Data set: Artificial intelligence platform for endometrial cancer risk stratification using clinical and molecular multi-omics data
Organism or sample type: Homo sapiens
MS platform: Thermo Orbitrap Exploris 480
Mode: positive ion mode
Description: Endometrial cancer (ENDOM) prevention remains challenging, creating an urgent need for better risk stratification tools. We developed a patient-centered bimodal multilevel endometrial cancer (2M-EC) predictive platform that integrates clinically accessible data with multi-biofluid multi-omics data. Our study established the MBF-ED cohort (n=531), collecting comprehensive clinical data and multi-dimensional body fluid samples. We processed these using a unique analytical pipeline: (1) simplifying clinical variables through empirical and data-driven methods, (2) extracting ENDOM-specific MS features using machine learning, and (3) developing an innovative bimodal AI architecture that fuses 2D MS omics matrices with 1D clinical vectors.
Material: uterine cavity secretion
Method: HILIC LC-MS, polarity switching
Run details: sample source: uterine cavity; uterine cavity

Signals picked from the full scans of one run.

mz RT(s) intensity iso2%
922.631 209 1.9e6 -
689.559 209 1.6e6 -
1014.659 209 1.3e6 -
549.352 209 1.2e6 -
856.512 209 1.1e6 -
518.348 209 8.4e5 -
548.273 209 7.3e5 -
288.254 209 6.8e5 -
572.371 210 4.9e6 -
673.528 210 4.5e6 -
182.048 210 2.3e6 -
546.840 210 1.7e6 -
356.280 210 1.6e6 -
532.376 210 8.4e5 -
385.274 210 8.1e5 -
557.832 210 6.9e5 -
1037.654 210 6.8e5 -
470.332 210 3.9e6 -
239.149 210 9.1e5 -
330.264 210 6.2e5 -
820.599 211 5.5e6 -
864.625 211 3.9e6 -
601.471 211 3.7e6 -
672.526 211 3.0e6 -
540.447 211 2.9e6 -
804.604 211 2.7e6 -
494.360 211 2.6e6 -
716.551 211 2.6e6 -
908.651 211 2.4e6 -
366.264 211 2.3e6 -
709.450 211 2.3e6 -
665.422 211 2.1e6 -
513.418 211 1.9e6 -
568.854 211 1.8e6 -
761.583 211 1.5e6 -
124.086 211 8.0e5 -
671.502 211 7.1e5 -
836.543 212 5.5e6 -
250.202 212 5.4e6 -
549.375 212 3.4e6 -
909.546 212 1.5e6 -
606.449 212 1.4e6 -
1022.713 212 1.1e6 -
832.513 212 7.9e5 -
651.535 212 5.9e6 -
527.380 212 4.4e6 -
492.345 212 4.3e6 -
1067.703 212 3.6e6 -
524.319 212 3.1e6 -
524.423 212 3.0e6 -
1003.708 212 2.3e6 -
1069.715 212 1.9e6 -
834.526 212 1.6e6 -
266.285 212 1.6e6 -
1066.688 212 1.5e6 -
609.845 212 1.2e6 -
858.524 212 1.1e6 -
624.507 212 9.0e5 -
113.301 212 8.1e5 -
653.547 213 2.0e6 -
649.518 213 9.4e5 -
887.562 213 8.8e5 -
625.519 214 5.0e6 -
812.543 214 5.0e6 -
340.248 214 3.1e6 -
502.327 214 2.8e6 -
1136.700 214 2.7e6 -
190.144 214 1.9e6 -
578.418 214 1.7e6 -
810.527 214 1.4e6 -
438.320 214 1.4e6 -
178.951 214 1.2e6 -
588.335 214 1.1e6 -
505.348 214 9.9e5 -
464.335 214 9.8e5 -
98.984 214 9.0e5 -
623.503 214 2.2e6 -
490.329 214 1.8e6 -
532.336 214 1.2e6 -
294.316 214 1.0e6 -
1005.686 214 8.8e5 -
251.205 214 8.5e5 -
599.503 215 6.5e6 -
558.296 215 5.9e6 -
592.470 215 4.1e6 -
148.043 215 3.7e6 -
301.118 215 2.4e6 -
488.311 215 2.1e6 -
574.385 215 2.1e6 -
86.097 215 1.9e6 -
361.274 215 1.9e6 -
975.678 215 1.8e6 -
576.402 215 1.6e6 -
483.248 215 1.1e6 -
496.302 216 5.8e6 -
552.402 216 3.1e6 -
1014.658 216 2.3e6 -
514.359 216 2.0e6 -
486.295 216 1.8e6 -
124.086 216 1.6e6 -
